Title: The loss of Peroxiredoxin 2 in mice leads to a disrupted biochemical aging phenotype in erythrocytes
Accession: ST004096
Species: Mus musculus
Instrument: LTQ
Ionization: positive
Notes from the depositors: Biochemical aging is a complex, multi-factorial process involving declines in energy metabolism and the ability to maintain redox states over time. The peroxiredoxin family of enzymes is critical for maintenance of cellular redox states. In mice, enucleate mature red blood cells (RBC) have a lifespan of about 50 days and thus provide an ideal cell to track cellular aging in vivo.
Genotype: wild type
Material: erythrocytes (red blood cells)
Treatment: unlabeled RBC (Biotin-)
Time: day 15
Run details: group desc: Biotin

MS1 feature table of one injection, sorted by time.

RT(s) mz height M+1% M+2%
334 668.3 3.8e4 - -
334 450.3 3.5e4 - -
334 365.5 3.0e4 - -
334 537.2 2.8e4 - -
334 862.6 2.5e4 - -
334 170.1 1.8e4 - -
334 657.3 1.7e4 - -
334 220.2 1.6e4 - -
334 346.1 9.4e4 - -
334 869.0 6.0e4 - -
334 864.6 4.3e4 - -
334 558.2 3.8e4 - -
334 351.3 3.0e4 - -
334 863.5 2.6e4 - -
334 790.0 2.2e4 - -
334 100.3 1.9e4 - -
334 591.6 1.8e4 - -
334 777.7 1.5e4 - -
335 505.7 6.7e4 - -
335 649.8 3.9e4 - -
335 693.6 3.0e4 - -
335 268.2 2.6e4 - -
335 225.2 2.6e4 - -
335 717.6 2.0e4 - -
335 381.5 1.7e4 - -
335 498.3 8.0e4 - -
335 694.4 7.4e4 - -
335 502.3 6.8e4 - -
335 234.1 4.0e4 - -
335 347.2 3.8e4 - -
335 435.9 3.0e4 - -
335 452.2 2.8e4 - -
335 368.3 2.7e4 - -
335 699.7 2.7e4 - -
335 697.4 2.0e4 - -
335 436.9 2.0e4 - -
336 161.0 9.8e4 - -
336 557.3 3.4e4 - -
336 664.5 2.9e4 - -
336 303.6 2.2e4 - -
336 423.3 2.0e4 - -
336 228.2 1.9e4 - -
336 638.4 1.8e4 - -
336 262.1 1.7e4 - -
336 265.3 1.7e4 - -
336 562.6 1.5e4 - -
336 263.4 1.2e4 - -
336 650.5 8.2e4 32 -
336 695.1 5.7e4 - -
336 336.7 5.2e4 - -
336 556.2 5.1e4 - -
336 682.1 4.4e4 62 -
336 450.1 4.3e4 40 -
336 698.4 1.9e4 - -
336 256.1 1.8e4 - -
336 289.3 1.8e4 - -
336 748.5 1.7e4 - -
336 605.4 1.7e4 - -
336 284.3 1.6e4 - -
336 412.0 7.3e4 - -
336 478.2 7.3e4 35 -
336 704.5 4.1e4 - -
336 421.3 2.1e4 - -
336 155.1 2.0e4 - -
336 310.3 2.0e4 - -
336 158.2 1.5e4 - -
336 248.2 1.4e4 - -
336 677.5 1.3e4 - -
336 277.3 1.2e4 - -
337 792.5 4.3e4 69 -
337 313.2 4.1e4 - -
337 435.1 3.5e4 - -
337 495.1 2.4e4 - -
337 159.2 2.3e4 - -
337 711.6 2.3e4 - -
337 376.2 2.2e4 - -
337 494.4 2.2e4 - -
337 702.6 1.9e4 72 -
337 660.4 1.5e4 - -
337 886.0 1.3e4 - -
337 132.2 1.2e4 - -
337 686.0 1.1e4 - -
337 726.0 8.1e4 - -
337 207.1 3.6e4 - -
337 728.6 3.3e4 51 -
337 271.3 3.0e4 - -
337 714.5 3.0e4 - -
337 687.5 1.5e4 - -
337 569.5 1.5e4 - -
337 873.4 1.4e4 - -
338 724.4 6.7e4 - -
338 484.2 5.5e4 - -
338 830.5 4.6e4 - -
338 532.3 2.9e4 - -
338 846.4 2.6e4 - -
338 548.4 2.5e4 - -
338 247.2 2.5e4 - -
338 603.9 2.1e4 - -
338 909.1 1.6e4 - -
338 221.2 1.3e4 - -
338 895.5 9.7e4 - -
338 539.4 6.4e4 - -
338 526.3 5.3e4 - -
338 901.8 4.6e4 - -
338 542.3 3.9e4 44 -
338 568.1 3.8e4 28 -
338 849.4 3.7e4 - -
338 854.5 3.1e4 - -
338 549.5 2.5e4 48 -
338 368.5 2.4e4 - -
338 230.2 2.4e4 - -
338 254.1 2.1e4 - -
338 334.3 1.6e4 - -
338 879.7 1.4e4 - -
338 891.7 8.9e4 - -
338 512.2 5.6e4 - -
338 538.5 3.5e4 - -
338 469.3 3.5e4 - -
338 379.6 3.0e4 - -
338 889.1 2.0e4 - -
338 875.6 1.5e4 - -
338 115.2 1.5e4 - -
339 282.3 6.5e4 - -
339 539.7 5.5e4 - -
339 256.3 4.8e4 - -
339 412.3 4.4e4 - -
339 487.4 4.1e4 - -
339 877.6 4.1e4 - -
339 854.0 3.6e4 - -
339 587.6 2.6e4 - -
339 222.3 2.1e4 - -
339 909.9 1.9e4 - -
339 303.2 1.8e4 - -
339 695.9 1.4e4 - -
339 502.2 3.4e4 - -
339 852.0 3.0e4 66 -
339 160.3 2.7e4 - -
339 257.3 2.5e4 - -
339 807.3 1.9e4 - -
339 436.4 1.8e4 - -
339 216.1 1.8e4 - -
339 847.7 1.5e4 - -
339 918.3 1.3e4 - -
339 595.4 1.3e4 - -
339 162.1 1.3e4 - -
339 739.1 1.2e4 - -
340 819.6 3.6e4 - -
340 648.3 3.1e4 - -
340 350.3 2.8e4 - -
340 554.4 2.4e4 - -
340 514.3 1.8e4 - -
340 231.4 1.7e4 - -
340 241.2 1.5e4 - -
340 671.6 1.4e4 - -
340 329.5 6.3e4 - -
340 323.4 4.0e4 - -
340 737.5 3.9e4 - -
340 306.2 2.9e4 - -
340 245.2 2.8e4 - -
340 646.7 2.0e4 - -
340 577.5 2.0e4 - -
340 227.2 1.9e4 - -
340 829.4 1.6e4 - -
340 598.3 1.4e4 - -
340 636.5 1.1e4 - -
340 755.6 6.5e4 - -
340 770.5 4.5e4 - -
340 412.9 4.4e4 - -
340 313.1 4.3e4 - -
340 722.4 2.3e4 - -
340 423.4 2.2e4 - -
340 366.2 1.9e4 - -
340 696.4 1.8e4 - -
340 678.5 1.5e4 - -
340 848.5 1.4e4 - -
340 242.3 1.4e4 - -
340 116.2 1.1e4 - -
341 492.2 5.1e4 40 -
341 329.3 3.9e4 - -
341 681.2 3.6e4 - -
341 773.5 3.5e4 59 -
341 647.5 2.0e4 - -
341 452.2 1.9e4 - -
341 312.3 1.7e4 - -
341 134.2 1.6e4 - -
341 510.3 1.6e4 - -
341 870.6 1.5e4 75 -
341 675.3 1.2e4 - -
341 505.7 1.2e4 - -
341 763.6 6.0e4 - -
341 558.3 3.5e4 - -
341 357.3 3.3e4 - -
341 508.3 3.3e4 54 -
341 500.5 2.1e4 - -
341 559.3 2.1e4 - -
341 881.9 1.4e4 - -
341 347.3 1.4e4 - -
341 277.2 1.3e4 - -
341 741.2 1.3e4 - -
341 561.5 1.2e4 - -
342 805.8 6.6e4 61 -
342 410.6 5.3e4 - -
342 428.1 5.2e4 - -
342 771.6 4.8e4 - -
342 809.9 3.7e4 - -
342 427.2 3.5e4 - -
342 787.8 2.9e4 - -
342 447.4 2.8e4 - -
342 800.4 2.7e4 - -
342 802.7 2.7e4 - -
342 358.3 2.4e4 - -
342 342.2 2.2e4 - -
342 687.9 2.1e4 - -
342 322.4 2.1e4 - -
342 859.6 2.0e4 - -
342 287.2 1.9e4 - -
342 348.2 1.7e4 - -
342 326.3 1.7e4 - -
342 483.2 1.6e4 - -
342 261.2 1.6e4 - -
342 504.0 1.4e4 - -
342 853.7 1.4e4 - -
342 238.2 1.3e4 - -
342 824.6 8.8e4 - -
342 825.7 8.3e4 - -
342 817.6 7.8e4 - -
342 418.4 7.3e4 - -
342 431.3 7.2e4 35 -
342 805.3 6.1e4 - -
342 823.6 5.5e4 - -
342 433.3 5.4e4 - -
342 827.8 5.3e4 - -
342 827.4 4.4e4 - -
342 819.8 4.4e4 - -
342 772.7 3.8e4 - -
342 822.4 2.8e4 - -
342 855.6 2.7e4 - -
342 769.6 2.5e4 - -
342 341.3 1.9e4 - -
342 864.3 1.8e4 49 -
342 793.9 1.8e4 - -
342 505.3 1.6e4 - -
342 499.6 1.5e4 - -
342 294.2 1.5e4 - -
342 288.2 1.4e4 - -
342 705.7 1.4e4 - -
342 701.9 1.4e4 - -
342 372.6 1.3e4 - -
342 867.1 1.3e4 - -
342 400.3 1.3e4 - -
342 183.2 2.2e4 - -
342 622.5 2.1e4 - -
342 775.5 2.0e4 68 -
342 299.2 2.0e4 - -
342 751.4 1.6e4 - -
342 861.1 1.4e4 - -
342 592.3 1.3e4 - -
343 512.1 7.9e4 47 -
343 767.0 3.1e4 - -
343 186.2 2.8e4 - -
343 814.2 2.8e4 - -
343 511.4 2.7e4 - -
343 764.6 2.2e4 - -
343 648.6 1.5e4 - -
343 861.6 1.5e4 - -
343 226.2 1.5e4 - -
343 919.9 1.2e4 - -
343 172.3 2.6e4 - -
344 862.5 2.0e4 - -
344 727.4 2.0e4 - -
344 170.1 1.6e4 - -
344 310.3 1.6e4 - -
344 339.3 3.0e4 - -
344 400.5 2.3e4 - -
344 875.7 1.5e4 - -
344 586.4 1.4e4 - -
344 537.7 1.3e4 - -
344 813.2 9.6e4 - -
344 546.5 7.6e4 - -
344 547.2 5.4e4 - -
344 482.3 3.9e4 - -
344 754.6 3.0e4 - -
344 317.3 1.8e4 - -
344 318.3 1.6e4 - -
344 292.3 1.5e4 - -
344 374.5 1.4e4 - -
344 936.4 1.4e4 - -
344 293.4 1.2e4 - -
345 818.6 6.4e4 80 -
345 798.6 5.9e4 45 -
345 826.7 5.3e4 - -
345 779.7 4.9e4 - -
345 501.6 4.8e4 - -
345 828.3 3.8e4 - -
345 804.7 3.7e4 - -
345 850.1 3.2e4 - -
345 841.2 3.0e4 - -
345 589.8 2.8e4 57 -
345 718.4 2.1e4 - -
345 497.4 2.1e4 - -
345 540.4 1.9e4 - -
345 530.8 1.9e4 - -
345 233.2 1.8e4 - -
345 553.8 1.4e4 - -
345 737.8 1.2e4 - -
345 842.3 7.2e4 - -
345 798.3 5.4e4 50 -
345 796.6 4.6e4 61 -
345 795.7 3.9e4 - -
345 164.3 3.8e4 - -
345 368.3 3.7e4 - -
345 802.0 3.0e4 - -
345 437.3 1.6e4 - -
345 214.2 1.4e4 - -
345 260.2 1.4e4 - -
345 757.5 7.7e4 - -
345 408.3 5.6e4 - -
345 825.0 5.5e4 - -
345 824.2 5.0e4 - -
345 844.8 4.3e4 - -
345 822.8 3.4e4 - -
345 806.6 3.2e4 - -
345 772.3 3.2e4 - -
345 452.3 3.0e4 - -
345 448.3 1.7e4 - -
345 865.8 1.6e4 - -
345 265.2 1.6e4 - -
345 131.2 1.4e4 - -
345 479.0 1.4e4 - -
345 499.3 1.3e4 - -
346 842.7 5.5e4 - -
346 780.6 4.8e4 - -
346 830.8 4.5e4 - -
346 820.6 4.1e4 65 -
346 234.1 3.9e4 - -
346 343.3 3.3e4 - -
346 389.3 2.6e4 - -
346 496.3 2.4e4 - -
346 687.7 1.6e4 - -
346 572.3 1.5e4 - -
346 145.2 1.1e4 - -
346 681.7 5.5e4 - -
346 868.4 2.9e4 - -
346 365.4 2.7e4 - -
346 406.3 2.3e4 - -
346 320.2 2.2e4 - -
346 364.3 2.2e4 - -
346 262.2 1.2e4 - -
347 344.1 6.1e4 - -
347 850.5 4.5e4 - -
347 858.3 2.9e4 - -
347 565.8 2.6e4 - -
347 423.3 2.5e4 - -
347 856.6 2.4e4 - -
347 806.2 2.0e4 - -
347 341.8 1.8e4 - -
347 116.2 1.3e4 - -
347 439.4 6.7e4 - -
347 386.2 3.5e4 - -
347 876.5 1.8e4 53 -
347 369.5 6.3e4 - -
347 435.9 3.6e4 - -
347 860.1 3.4e4 - -
347 434.7 3.0e4 - -
347 481.5 2.5e4 - -
347 608.6 2.2e4 - -
347 807.7 2.2e4 - -
347 349.3 1.9e4 - -
347 776.2 1.7e4 - -
347 902.9 1.5e4 - -
347 118.2 1.2e4 - -
347 137.2 1.1e4 - -
348 210.2 4.2e4 - -
348 184.2 4.1e4 - -
348 586.7 2.4e4 - -
348 584.4 2.3e4 - -
348 567.6 1.7e4 - -
348 158.3 1.7e4 - -
348 732.5 1.2e4 - -
348 537.5 1.1e4 - -
348 252.2 1.1e4 - -
348 824.5 6.6e4 - -
348 408.7 3.8e4 - -
348 435.6 3.0e4 - -
348 362.1 2.7e4 - -
348 796.9 2.4e4 - -
348 901.3 2.0e4 - -
348 422.8 1.9e4 - -
348 430.7 1.8e4 - -
348 512.4 1.6e4 - -
348 906.4 1.4e4 - -
348 711.2 1.2e4 - -
348 879.9 1.2e4 - -
348 520.2 1.2e4 - -
349 871.2 6.9e4 - -
349 870.1 4.6e4 - -
349 367.3 4.4e4 - -
349 532.2 2.5e4 - -
349 754.3 2.1e4 - -
349 770.2 1.5e4 - -
